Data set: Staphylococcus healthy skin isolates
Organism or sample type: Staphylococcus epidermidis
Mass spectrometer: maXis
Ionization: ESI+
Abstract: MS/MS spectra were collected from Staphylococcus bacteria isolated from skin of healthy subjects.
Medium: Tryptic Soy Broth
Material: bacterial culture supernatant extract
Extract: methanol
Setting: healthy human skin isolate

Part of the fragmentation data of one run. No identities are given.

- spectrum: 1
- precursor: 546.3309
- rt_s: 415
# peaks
#1 488.3013; 27
#2 487.2966; 100
#3 431.2306; 33
#4 431.1985; 11
#5 376.1741; 27
#6 375.1665; 72
#7 320.1108; 21
#8 319.1096; 49
#9 264.0310; 12
#10 263.0407; 21

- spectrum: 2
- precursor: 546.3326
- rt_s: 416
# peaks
#1 488.3086; 44
#2 487.2970; 84
#3 431.2363; 79
#4 376.1687; 36
#5 376.0974; 16
#6 375.1704; 100
#7 319.1078; 45
#8 313.2104; 19
#9 264.0542; 16
#10 263.0431; 36

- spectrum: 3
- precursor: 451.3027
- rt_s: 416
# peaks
#1 416.3178; 62
#2 415.3204; 85
#3 384.1471; 100
#4 173.2066; 85

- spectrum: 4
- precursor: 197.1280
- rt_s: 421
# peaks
#1 197.1319; 100
#2 169.1301; 6
#3 160.9151; 4
#4 154.0821; 7

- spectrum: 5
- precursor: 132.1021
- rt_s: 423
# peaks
#1 132.1007; 100
#2 86.0928; 12

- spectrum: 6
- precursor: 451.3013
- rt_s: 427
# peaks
#1 449.3316; 100
#2 405.2139; 68
#3 396.7369; 53
#4 358.9596; 73
#5 336.1908; 57
#6 307.2420; 70
#7 237.0694; 43
#8 181.1033; 77

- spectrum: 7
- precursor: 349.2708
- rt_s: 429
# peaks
#1 314.2838; 74
#2 313.2764; 38
#3 313.2429; 100
#4 255.0589; 94
#5 239.2321; 94
#6 162.9799; 62

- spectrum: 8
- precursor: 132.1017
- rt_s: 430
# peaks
#1 132.1047; 100
#2 86.0989; 26
#3 86.0816; 27

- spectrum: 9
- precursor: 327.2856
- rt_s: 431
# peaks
#1 327.2884; 100
#2 306.0793; 3
#3 285.2740; 21
#4 284.3099; 20
#5 281.2950; 9
#6 267.2805; 14
#7 198.8671; 12
#8 197.1309; 12
#9 123.1134; 16

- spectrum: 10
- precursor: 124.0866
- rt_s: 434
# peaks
#1 124.0884; 100
#2 115.9649; 13

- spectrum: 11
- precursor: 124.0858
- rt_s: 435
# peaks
#1 124.1161; 5
#2 124.0865; 100
#3 124.0373; 15
#4 123.9613; 13
#5 123.0853; 22

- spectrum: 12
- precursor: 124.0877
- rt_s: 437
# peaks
#1 124.0866; 100
#2 124.0386; 17

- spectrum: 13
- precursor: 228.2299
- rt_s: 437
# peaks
#1 228.2276; 100
#2 209.0326; 5
#3 194.1338; 17
#4 183.1176; 34
#5 181.0957; 23
#6 168.1102; 16
#7 164.9275; 9
#8 141.0779; 5
#9 84.0790; 16

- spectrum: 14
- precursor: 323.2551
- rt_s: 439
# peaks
#1 323.2544; 100
#2 321.2391; 6
#3 321.2005; 4
#4 194.0527; 10
#5 169.0895; 5

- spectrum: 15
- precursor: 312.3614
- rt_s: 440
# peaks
#1 312.3607; 100
#2 278.1995; 6
#3 201.1333; 10
#4 158.0574; 9
#5 111.0474; 12

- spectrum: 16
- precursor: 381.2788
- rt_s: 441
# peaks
#1 381.2774; 100
#2 378.9374; 15
#3 357.9767; 15
#4 353.1824; 30
#5 323.2541; 15
#6 319.2315; 13
#7 317.0393; 18
#8 293.0476; 17
#9 211.0408; 21
#10 207.0662; 24

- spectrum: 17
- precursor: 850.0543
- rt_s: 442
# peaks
#1 850.0495; 38
#2 809.0033; 21
#3 807.9988; 100
#4 647.0298; 13
#5 340.9311; 13
#6 317.9315; 17
#7 259.9482; 14
#8 244.8748; 14
#9 241.1089; 13
#10 232.9279; 14

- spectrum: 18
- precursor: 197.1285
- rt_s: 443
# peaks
#1 197.1277; 100
#2 174.9591; 9

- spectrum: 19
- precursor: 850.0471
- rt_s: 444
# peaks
#1 808.0019; 100
#2 807.9077; 17
#3 655.9186; 17
#4 583.8736; 11
#5 564.9929; 15
#6 563.9754; 12
#7 563.9272; 13
#8 409.1399; 12
#9 295.1515; 12
#10 80.9344; 16

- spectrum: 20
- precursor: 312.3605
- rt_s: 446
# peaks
#1 312.3560; 100
#2 309.3304; 16
#3 295.2471; 5
#4 290.8678; 3
#5 271.9752; 9
#6 254.1367; 8
#7 171.1676; 10

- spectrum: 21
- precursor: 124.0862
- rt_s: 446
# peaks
#1 124.0846; 100
#2 124.0113; 19
#3 123.9498; 13
#4 123.0976; 14
#5 123.0719; 16

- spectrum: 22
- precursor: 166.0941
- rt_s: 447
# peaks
#1 124.0896; 51
#2 120.0803; 100

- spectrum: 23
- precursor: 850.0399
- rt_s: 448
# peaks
#1 846.2972; 29
#2 808.9933; 27
#3 808.0027; 100
#4 765.5661; 30
#5 675.9677; 40
#6 543.9549; 62
#7 328.9711; 26
#8 319.9267; 42
#9 299.9375; 33
#10 245.1430; 35

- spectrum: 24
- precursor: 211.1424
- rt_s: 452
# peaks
#1 211.1410; 100
#2 165.1021; 8
#3 153.0574; 9
#4 150.1147; 9

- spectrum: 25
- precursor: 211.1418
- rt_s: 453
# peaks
#1 211.1410; 100
#2 191.1444; 5
#3 149.0583; 6
#4 138.1053; 6
#5 98.0602; 10

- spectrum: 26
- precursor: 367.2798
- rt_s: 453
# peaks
#1 328.2303; 23
#2 306.1039; 100
#3 137.0616; 81

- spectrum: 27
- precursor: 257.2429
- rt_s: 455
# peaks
#1 239.2352; 53
#2 236.1869; 58
#3 219.2141; 57
#4 201.0909; 31
#5 198.1167; 60
#6 197.1256; 100
#7 185.1506; 16
#8 163.1446; 45
#9 101.0605; 45
#10 85.0983; 63

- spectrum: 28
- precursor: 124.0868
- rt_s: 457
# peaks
#1 124.0878; 100
#2 84.0430; 9

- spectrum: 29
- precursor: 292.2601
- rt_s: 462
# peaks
#1 276.1409; 100
#2 173.0840; 77

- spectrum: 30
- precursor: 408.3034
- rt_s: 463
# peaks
#1 375.3552; 13
#2 284.1477; 23
#3 250.1753; 100
#4 236.1600; 48
#5 236.1356; 18
#6 221.1802; 14
#7 178.0909; 19
#8 164.1007; 18
#9 150.0544; 15
#10 94.0270; 20

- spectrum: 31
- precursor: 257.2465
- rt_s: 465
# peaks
#1 194.1580; 65
#2 167.1387; 89
#3 117.0902; 22
#4 103.0732; 80
#5 101.0573; 100
#6 97.0998; 72

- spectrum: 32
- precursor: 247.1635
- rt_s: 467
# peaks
#1 207.1347; 18
#2 133.0603; 15
#3 124.1617; 5
#4 124.0884; 100

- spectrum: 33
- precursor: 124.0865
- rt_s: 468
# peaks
#1 124.0860; 100
#2 97.0772; 2

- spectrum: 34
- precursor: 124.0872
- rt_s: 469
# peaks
#1 124.0881; 100
#2 124.0710; 30
#3 124.0169; 10
#4 123.0898; 20
#5 122.9675; 9

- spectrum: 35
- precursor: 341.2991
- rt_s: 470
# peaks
#1 341.3029; 100
#2 339.2646; 3
#3 317.0641; 2
#4 301.1391; 3
#5 270.2358; 4
#6 251.1722; 1
#7 249.2542; 5
#8 236.0655; 4
#9 141.1260; 2
#10 95.0902; 11

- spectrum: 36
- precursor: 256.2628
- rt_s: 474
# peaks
#1 256.2598; 100
#2 202.8832; 5
#3 98.0961; 4

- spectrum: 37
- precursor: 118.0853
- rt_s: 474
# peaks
#1 118.3379; 5
#2 118.0852; 100
#3 118.0640; 16
#4 117.9583; 16

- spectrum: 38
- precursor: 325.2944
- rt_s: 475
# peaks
#1 325.2913; 100
#2 323.1597; 13
#3 285.2452; 10
#4 281.1539; 9
#5 256.8733; 5
#6 251.9151; 7
#7 160.1140; 6
#8 143.0946; 9

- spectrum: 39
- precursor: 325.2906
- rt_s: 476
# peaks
#1 325.2907; 100
#2 323.1707; 14
#3 323.1422; 11
#4 304.0760; 16
#5 283.2249; 6
#6 282.0792; 10
#7 261.9019; 14
#8 178.1196; 23
#9 127.0739; 14

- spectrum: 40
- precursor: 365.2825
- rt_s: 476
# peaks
#1 365.2856; 100
#2 363.1831; 14
#3 321.2123; 12
#4 265.1381; 10
#5 204.0799; 8
#6 151.1255; 8
#7 149.0190; 15
#8 123.0372; 6
#9 75.8908; 6

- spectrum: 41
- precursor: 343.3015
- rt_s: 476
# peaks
#1 341.2953; 31
#2 341.2222; 13
#3 326.9433; 9
#4 326.3039; 31
#5 326.2675; 14
#6 326.2346; 8
#7 325.2851; 100
#8 325.1951; 12
#9 304.0268; 7
#10 302.0486; 12

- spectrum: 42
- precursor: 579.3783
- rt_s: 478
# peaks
#1 521.2272; 55
#2 382.2979; 100
#3 381.3051; 78
#4 381.2731; 70
#5 364.2951; 51
#6 322.1136; 80
#7 266.1668; 44
#8 217.1049; 49
#9 194.0832; 55
#10 94.0756; 77

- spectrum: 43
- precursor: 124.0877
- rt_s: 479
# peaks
#1 124.0870; 100
#2 124.0318; 6
#3 124.0079; 7
#4 123.0898; 16

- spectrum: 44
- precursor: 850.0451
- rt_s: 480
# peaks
#1 847.4500; 14
#2 809.0081; 15
#3 807.9988; 100
#4 563.9702; 13
#5 494.1902; 14
#6 473.9252; 18
#7 472.9366; 14
#8 299.9265; 18
#9 246.9200; 15
#10 184.8934; 18

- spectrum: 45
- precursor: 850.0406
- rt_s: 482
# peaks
#1 850.0447; 24
#2 808.9904; 30
#3 808.0046; 100
#4 807.9069; 14
#5 750.4673; 15
#6 635.9500; 19
#7 563.2335; 13
#8 551.9700; 19
#9 299.9029; 15
#10 162.9034; 15

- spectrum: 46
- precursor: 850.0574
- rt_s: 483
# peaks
#1 850.0524; 38
#2 809.0092; 26
#3 808.9087; 18
#4 807.9963; 100
#5 775.4564; 21
#6 675.9907; 25
#7 299.9282; 20
#8 294.0835; 21
#9 288.9991; 16
#10 143.1052; 17

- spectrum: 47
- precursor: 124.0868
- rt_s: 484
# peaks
#1 124.0846; 100
#2 123.9650; 3
#3 123.7400; 12
#4 123.1086; 13

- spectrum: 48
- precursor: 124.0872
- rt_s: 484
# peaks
#1 124.0848; 100
#2 85.2393; 21

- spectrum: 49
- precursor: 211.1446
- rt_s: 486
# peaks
#1 193.1304; 100

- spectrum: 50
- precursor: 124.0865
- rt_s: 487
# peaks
#1 124.0852; 100
#2 84.0438; 6

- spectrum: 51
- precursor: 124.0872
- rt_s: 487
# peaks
#1 124.0873; 100
#2 97.0281; 8

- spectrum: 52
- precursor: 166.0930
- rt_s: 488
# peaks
#1 166.0943; 100
#2 149.0679; 22
#3 125.0940; 20
#4 124.0894; 16

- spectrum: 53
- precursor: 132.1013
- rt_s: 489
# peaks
#1 132.1015; 100
#2 86.0975; 13

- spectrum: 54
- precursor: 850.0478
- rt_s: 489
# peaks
#1 850.0356; 59
#2 808.0051; 100
#3 807.8981; 18
#4 675.9792; 24
#5 440.9832; 19
#6 317.0199; 22
#7 314.9646; 19
#8 254.1131; 19
#9 245.9277; 21
#10 227.9289; 22

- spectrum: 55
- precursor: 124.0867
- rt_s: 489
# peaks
#1 124.0843; 100
#2 77.9731; 6

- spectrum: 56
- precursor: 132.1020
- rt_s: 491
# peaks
#1 132.0986; 100
#2 122.9704; 9
#3 121.9584; 9
#4 86.0974; 78
#5 86.0795; 13

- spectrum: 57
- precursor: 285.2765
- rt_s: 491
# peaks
#1 285.2730; 100
#2 283.2089; 9
#3 265.2262; 9
#4 198.8644; 10
#5 112.0735; 12
#6 103.0741; 20
#7 97.0676; 12
#8 89.0610; 4

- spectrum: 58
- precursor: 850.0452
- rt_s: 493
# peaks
#1 850.0480; 29
#2 808.9998; 16
#3 808.0072; 100
#4 807.8824; 9
#5 675.9882; 13
#6 635.9727; 5
#7 543.9579; 8
#8 431.9442; 6
#9 248.9266; 5
#10 236.9549; 5

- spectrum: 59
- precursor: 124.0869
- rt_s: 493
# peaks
#1 124.0853; 100
#2 97.0772; 12

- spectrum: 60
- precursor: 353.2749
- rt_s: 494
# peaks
#1 351.2536; 100
#2 350.1074; 59
#3 317.2539; 84
#4 164.0966; 76
#5 157.1449; 19
